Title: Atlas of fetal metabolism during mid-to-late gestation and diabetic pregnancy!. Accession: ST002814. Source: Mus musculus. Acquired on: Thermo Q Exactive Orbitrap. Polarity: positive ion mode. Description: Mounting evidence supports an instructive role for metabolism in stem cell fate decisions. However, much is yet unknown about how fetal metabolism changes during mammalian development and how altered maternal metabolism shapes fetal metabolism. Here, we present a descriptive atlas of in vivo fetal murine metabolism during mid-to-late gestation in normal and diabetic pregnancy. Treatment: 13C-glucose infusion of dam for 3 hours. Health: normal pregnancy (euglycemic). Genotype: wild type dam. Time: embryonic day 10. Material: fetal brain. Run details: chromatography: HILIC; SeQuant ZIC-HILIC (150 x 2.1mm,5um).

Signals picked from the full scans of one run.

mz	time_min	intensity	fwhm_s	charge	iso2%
154.0496	6.68	3.7e4	45	-	-
212.0548	6.68	3.7e4	39	-	-
669.1784	6.68	3.5e4	33	-	-
162.0760	6.68	3.3e4	46	-	-
191.1104	6.68	2.6e4	43	-	-
218.1019	6.68	2.6e4	39	-	-
262.1283	6.68	2.4e4	13	-	-
221.0179	6.68	2.4e4	13	-	-
380.1112	6.68	2.3e4	17	-	-
225.0719	6.68	2.2e4	26	-	-
182.0328	6.68	2.1e4	29	-	-
184.0602	6.68	1.7e4	20	-	-
118.1005	6.68	1.4e4	20	-	-
192.1672	6.68	1.3e4	26	-	-
304.2476	6.68	1.2e4	23	-	-
183.1016	6.68	9.9e3	17	-	-
180.0865	6.74	2.4e5	20	-	-
212.1283	6.74	2.0e5	20	1	-
313.9826	6.74	2.0e5	17	-	-
76.0399	6.74	1.7e5	23	-	-
202.0710	6.74	1.7e5	16	1	14
308.0902	6.74	1.6e5	39	1	-
212.0843	6.74	1.5e5	49	-	-
304.0859	6.74	1.4e5	13	-	-
212.1052	6.74	1.4e5	74	-	-
384.1492	6.74	1.4e5	23	-	-
189.1063	6.74	1.3e5	17	-	-
230.0419	6.74	1.1e5	13	-	-
212.0639	6.74	1.0e5	20	-	-
216.0628	6.74	9.3e4	13	-	-
258.0442	6.74	8.8e4	10	-	-
220.1174	6.74	8.6e4	17	-	-
213.0155	6.74	8.2e4	13	-	-
289.0483	6.74	5.9e4	20	-	-
147.0650	6.74	5.6e4	20	-	-
259.0921	6.74	5.6e4	17	-	-
408.1426	6.74	5.1e4	13	-	-
203.0912	6.74	5.1e4	17	-	-
312.9863	6.74	4.8e4	16	-	-
269.9760	6.74	4.4e4	10	-	-
192.0502	6.74	4.4e4	26	-	-
206.1330	6.74	4.3e4	13	-	-
129.0546	6.74	4.1e4	20	-	-
314.9822	6.74	3.9e4	13	-	-
254.0689	6.74	3.7e4	13	-	-
226.1084	6.74	3.6e4	17	-	-
401.1759	6.74	3.5e4	20	-	-
307.0586	6.74	3.3e4	16	-	-
230.1136	6.74	3.3e4	26	-	-
167.0702	6.74	3.0e4	13	-	-
244.1175	6.74	2.9e4	43	-	-
163.0711	6.74	2.4e4	13	-	-
215.1022	6.74	2.1e4	39	-	-
187.1074	6.74	2.0e4	26	-	-
210.0760	6.74	1.9e4	33	-	-
248.1123	6.74	1.7e4	20	-	-
198.1121	6.74	1.7e4	30	-	-
262.1431	6.74	1.6e4	26	-	-
234.1081	6.74	1.6e4	20	-	-
200.9618	6.74	1.3e4	13	-	-
118.0686	6.74	1.3e4	29	-	-
231.1431	6.74	1.0e4	23	-	-
212.1759	6.79	1.8e5	16	-	-
413.0964	6.79	1.7e5	17	-	-
322.1060	6.79	1.1e5	20	-	-
165.0756	6.79	1.1e5	23	-	-
228.1073	6.79	6.7e4	32	-	-
148.1241	6.79	5.6e4	13	-	-
210.0969	6.79	3.9e4	26	-	-
360.1394	6.79	3.5e4	23	-	-
198.0106	6.79	2.9e4	26	-	-
332.0743	6.79	2.5e4	13	-	-
205.1181	6.79	1.7e4	13	-	-
180.1591	6.79	1.5e4	36	-	-
198.0038	6.79	1.4e4	13	-	-
78.7849	6.84	6.5e4	13	-	-
220.0636	6.84	3.2e4	23	-	-
209.9869	6.84	3.2e4	29	-	-
212.1174	6.84	3.1e4	29	-	-
211.9842	6.84	2.5e4	23	-	-
231.1165	6.84	2.4e4	36	-	-
176.1280	6.84	2.1e4	17	-	-
190.0496	6.84	2.0e4	33	-	-
229.1110	6.84	2.0e4	19	-	-
206.0665	6.84	1.8e4	55	-	-
189.1132	6.84	1.7e4	42	-	-
186.1487	6.84	1.5e4	33	-	-
212.0865	6.90	1.6e5	26	-	-
282.1176	6.90	8.8e4	23	-	-
252.1074	6.90	6.0e4	19	-	-
574.0939	6.90	4.9e4	16	-	-
276.1910	6.90	3.9e4	13	-	-
183.0434	6.90	2.8e4	20	-	-
179.0635	6.90	2.1e4	46	-	-
151.0964	6.90	2.0e4	30	-	-
452.3211	6.90	1.8e4	30	-	-
228.2318	6.90	1.1e4	30	-	-
159.0511	6.95	2.2e5	29	-	-
194.0095	6.95	6.8e4	29	-	-
191.1024	6.95	6.3e4	26	-	-
274.0914	6.95	6.0e4	16	-	-
178.0709	6.95	5.0e4	23	-	-
247.1395	6.95	4.8e4	19	-	-
236.0056	6.95	4.3e4	23	-	-
716.0242	6.95	4.3e4	32	-	-
362.1005	6.95	3.4e4	13	-	-
288.1378	6.95	3.2e4	13	-	-
283.1212	6.95	3.1e4	13	-	-
218.0442	6.95	2.3e4	26	-	-
147.1014	6.95	1.7e4	36	-	-
219.0972	6.95	1.7e4	16	-	-
179.0403	7.00	2.5e5	19	-	-
342.0436	7.00	2.5e5	19	-	-
448.0498	7.00	2.5e5	19	-	-
552.0589	7.00	2.1e5	19	-	-
554.0560	7.00	2.1e5	16	1	44
79.6728	7.00	2.0e5	19	-	-
605.0608	7.00	2.0e5	16	1	93
78.7852	7.00	1.8e5	16	-	-
212.0144	7.00	1.7e5	45	-	-
120.0304	7.00	1.7e5	16	-	-
660.0620	7.00	1.6e5	19	-	-
551.0608	7.00	1.6e5	13	-	-
287.0433	7.00	1.6e5	16	-	-
658.0651	7.00	1.5e5	19	-	-
283.0492	7.00	1.5e5	16	-	-
212.1120	7.00	1.4e5	26	-	-
874.0715	7.00	1.4e5	16	1	67
723.0505	7.00	1.4e5	16	-	-
873.0732	7.00	1.2e5	19	-	-
550.0609	7.00	1.1e5	16	-	-
872.0746	7.00	1.1e5	19	-	-
495.0617	7.00	1.0e5	16	-	-
662.0596	7.00	9.8e4	16	-	-
310.1126	7.00	9.6e4	19	-	-
603.0627	7.00	9.3e4	16	1	-
871.0769	7.00	9.0e4	16	-	-
181.0374	7.00	8.8e4	16	-	-
102.1281	7.00	8.7e4	23	-	-
664.0555	7.00	7.3e4	13	-	-
133.0795	7.00	6.6e4	9	-	-
289.0404	7.00	6.4e4	16	-	-
344.0409	7.00	6.3e4	16	-	-
718.0209	7.00	5.6e4	32	-	-
389.0559	7.00	5.6e4	19	-	-
395.0469	7.00	5.5e4	16	-	-
447.0503	7.00	5.4e4	16	-	-
148.0603	7.00	5.2e4	36	-	-
339.0474	7.00	4.9e4	13	-	-
505.0466	7.00	4.2e4	16	-	-
418.5528	7.00	3.9e4	13	-	-
78.5633	7.00	3.8e4	16	-	-
292.1023	7.00	3.1e4	13	-	-
553.0575	7.06	2.2e5	13	-	-
90.0553	7.06	1.8e5	29	-	-
120.1001	7.06	1.7e5	13	-	-
212.0594	7.06	1.5e5	58	-	-
391.0531	7.06	1.4e5	16	-	-
120.0792	7.06	1.4e5	16	-	-
503.0498	7.06	1.3e5	19	-	-
393.0498	7.06	1.3e5	16	-	-
609.0543	7.06	1.1e5	16	-	-
173.0919	7.06	1.1e5	29	-	-
450.0473	7.06	1.0e5	13	-	-
656.0687	7.06	9.4e4	13	-	-
445.0534	7.06	6.7e4	16	-	-
121.0627	7.06	5.8e4	16	-	-
79.2275	7.06	5.2e4	10	-	-
870.0786	7.06	5.0e4	16	-	-
711.5697	7.06	4.7e4	16	-	-
611.0492	7.06	4.6e4	16	-	-
159.0762	7.06	4.6e4	19	-	-
713.2651	7.06	2.7e4	16	-	-
104.1073	7.11	2.6e5	19	-	-
106.0865	7.11	2.6e5	19	-	-
290.1340	7.11	2.6e5	19	-	-
174.0872	7.11	9.5e4	22	-	-
259.2221	7.11	8.2e4	19	-	-
188.1279	7.11	5.3e4	45	-	-
192.1591	7.11	5.0e4	22	-	-
184.0730	7.16	2.2e5	29	-	-
283.1095	7.16	2.1e5	19	-	-
332.0903	7.16	1.5e5	13	-	-
231.0973	7.16	1.4e5	32	-	-
144.0654	7.16	1.3e5	32	-	-
212.0637	7.16	1.2e5	19	-	-
71.0728	7.16	1.1e5	19	-	-
86.0605	7.16	9.9e4	13	-	-
364.1163	7.16	5.9e4	23	-	-
309.1285	7.16	5.3e4	32	-	-
114.0551	7.16	5.0e4	16	-	-
90.0443	7.16	4.2e4	19	-	-
212.0748	7.16	4.0e4	29	-	-
258.0873	7.22	1.9e5	16	-	-
469.1966	7.22	1.7e5	13	-	-
343.1528	7.22	1.3e5	10	-	-
261.6045	7.22	1.1e5	13	-	-
315.1579	7.22	1.1e5	13	-	-
86.0960	7.22	9.8e4	19	-	-
328.1864	7.22	4.4e4	19	-	-
